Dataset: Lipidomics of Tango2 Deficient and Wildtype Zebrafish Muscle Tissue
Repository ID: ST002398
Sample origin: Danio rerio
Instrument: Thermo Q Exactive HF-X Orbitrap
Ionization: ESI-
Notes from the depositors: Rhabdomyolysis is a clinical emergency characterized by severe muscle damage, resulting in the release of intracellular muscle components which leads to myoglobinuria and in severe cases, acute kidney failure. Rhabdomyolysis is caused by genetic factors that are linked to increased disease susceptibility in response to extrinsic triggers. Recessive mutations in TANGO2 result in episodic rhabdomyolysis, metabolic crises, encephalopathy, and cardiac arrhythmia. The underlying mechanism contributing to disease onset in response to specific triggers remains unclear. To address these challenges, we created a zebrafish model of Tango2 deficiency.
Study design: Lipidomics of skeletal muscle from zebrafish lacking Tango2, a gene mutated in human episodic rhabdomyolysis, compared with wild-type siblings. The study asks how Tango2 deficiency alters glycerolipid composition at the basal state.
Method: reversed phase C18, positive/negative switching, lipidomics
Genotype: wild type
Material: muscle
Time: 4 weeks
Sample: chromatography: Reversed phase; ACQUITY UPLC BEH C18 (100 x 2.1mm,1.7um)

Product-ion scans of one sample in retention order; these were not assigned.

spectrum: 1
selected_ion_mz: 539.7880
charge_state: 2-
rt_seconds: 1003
ions:
  - [60.8553, 16]
  - [60.9432, 19]
  - [60.9462, 20]
  - [65.5420, 13]
  - [68.8744, 14]
  - [74.8785, 13]
  - [92.0517, 14]
  - [102.9478, 48]
  - [112.2726, 16]
  - [118.9423, 15]
  - [146.9379, 100]
  - [162.9334, 33]
  - [174.8777, 35]
  - [175.9414, 16]
  - [187.9413, 51]
  - [190.9275, 34]
  - [215.2463, 20]
  - [215.2744, 75]
  - [215.3121, 89]
  - [215.3413, 18]
  - [218.8690, 27]
  - [235.9251, 16]
  - [236.8793, 38]
  - [241.4204, 15]
  - [280.8686, 48]
  - [301.7128, 26]
  - [302.4100, 14]
  - [352.8538, 21]

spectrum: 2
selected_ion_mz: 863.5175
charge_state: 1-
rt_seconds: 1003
ions:
  - [60.9429, 100]
  - [60.9459, 49]
  - [109.9595, 44]
  - [213.0140, 68]
  - [283.1797, 45]
  - [330.7791, 42]
  - [413.4970, 55]
  - [416.0120, 46]
  - [449.0069, 47]
  - [701.2544, 48]

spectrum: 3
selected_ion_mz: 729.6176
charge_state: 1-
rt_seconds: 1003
ions:
  - [60.9445, 100]
  - [78.9580, 39]
  - [200.8978, 37]
  - [287.7683, 39]
  - [687.5305, 44]
  - [701.7897, 55]

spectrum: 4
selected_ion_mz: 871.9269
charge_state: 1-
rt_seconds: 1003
ions:
  - [60.9398, 100]
  - [60.9431, 79]
  - [175.0130, 46]
  - [320.2672, 43]
  - [598.1710, 51]
  - [744.0312, 55]
  - [871.9197, 97]

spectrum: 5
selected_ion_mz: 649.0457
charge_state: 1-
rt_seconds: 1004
ions:
  - [60.9459, 1]
  - [60.9488, 3]
  - [213.0135, 3]
  - [215.0143, 15]
  - [215.0399, 5]
  - [253.7645, 1]
  - [347.0117, 2]
  - [367.0152, 3]
  - [435.0231, 21]
  - [521.0200, 2]
  - [580.0452, 2]
  - [624.7854, 1]
  - [629.0359, 4]
  - [649.0461, 100]

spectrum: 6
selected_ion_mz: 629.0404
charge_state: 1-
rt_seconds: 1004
ions:
  - [63.0838, 2]
  - [113.0919, 1]
  - [285.2841, 1]
  - [322.8302, 1]
  - [393.7792, 2]
  - [501.0181, 2]
  - [629.0395, 100]

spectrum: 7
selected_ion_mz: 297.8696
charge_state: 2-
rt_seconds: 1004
ions:
  - [60.9457, 2]
  - [112.9847, 3]
  - [125.8725, 3]
  - [134.8943, 4]
  - [201.8354, 2]
  - [219.8454, 43]
  - [220.8530, 2]
  - [228.9034, 6]
  - [242.9202, 3]
  - [246.8695, 19]
  - [259.8983, 2]
  - [260.8849, 29]
  - [261.8928, 100]
  - [301.6529, 3]

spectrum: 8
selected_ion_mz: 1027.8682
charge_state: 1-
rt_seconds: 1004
ions:
  - [72.0778, 45]
  - [101.9866, 64]
  - [192.7668, 52]
  - [702.1434, 100]
  - [863.1580, 51]

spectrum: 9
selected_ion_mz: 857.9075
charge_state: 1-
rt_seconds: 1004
ions:
  - [60.9395, 70]
  - [60.9427, 60]
  - [234.8709, 35]
  - [249.2551, 35]
  - [563.7924, 38]
  - [702.1149, 60]
  - [802.0167, 38]
  - [808.9200, 47]
  - [857.9008, 100]

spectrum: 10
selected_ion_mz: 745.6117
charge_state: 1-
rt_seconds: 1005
ions:
  - [97.0112, 36]
  - [218.9471, 100]
  - [218.9716, 62]
  - [269.0082, 42]
  - [281.2496, 90]
  - [314.8552, 43]
  - [354.9016, 48]

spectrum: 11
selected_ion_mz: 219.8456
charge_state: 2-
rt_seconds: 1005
ions:
  - [60.9423, 1]
  - [60.9453, 1]
  - [129.8664, 2]
  - [143.8982, 1]
  - [144.8978, 1]
  - [154.9928, 1]
  - [158.8856, 1]
  - [159.8930, 2]
  - [160.8416, 20]
  - [184.8759, 1]
  - [201.8348, 3]
  - [201.8794, 1]
  - [202.8872, 1]
  - [219.8454, 100]
  - [237.8589, 1]

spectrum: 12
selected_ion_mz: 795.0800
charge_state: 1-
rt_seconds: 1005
ions:
  - [60.7629, 20]
  - [76.6769, 8]
  - [77.5244, 9]
  - [83.5675, 8]
  - [122.7768, 9]
  - [169.6496, 8]
  - [213.0146, 16]
  - [215.9483, 100]
  - [795.0781, 39]
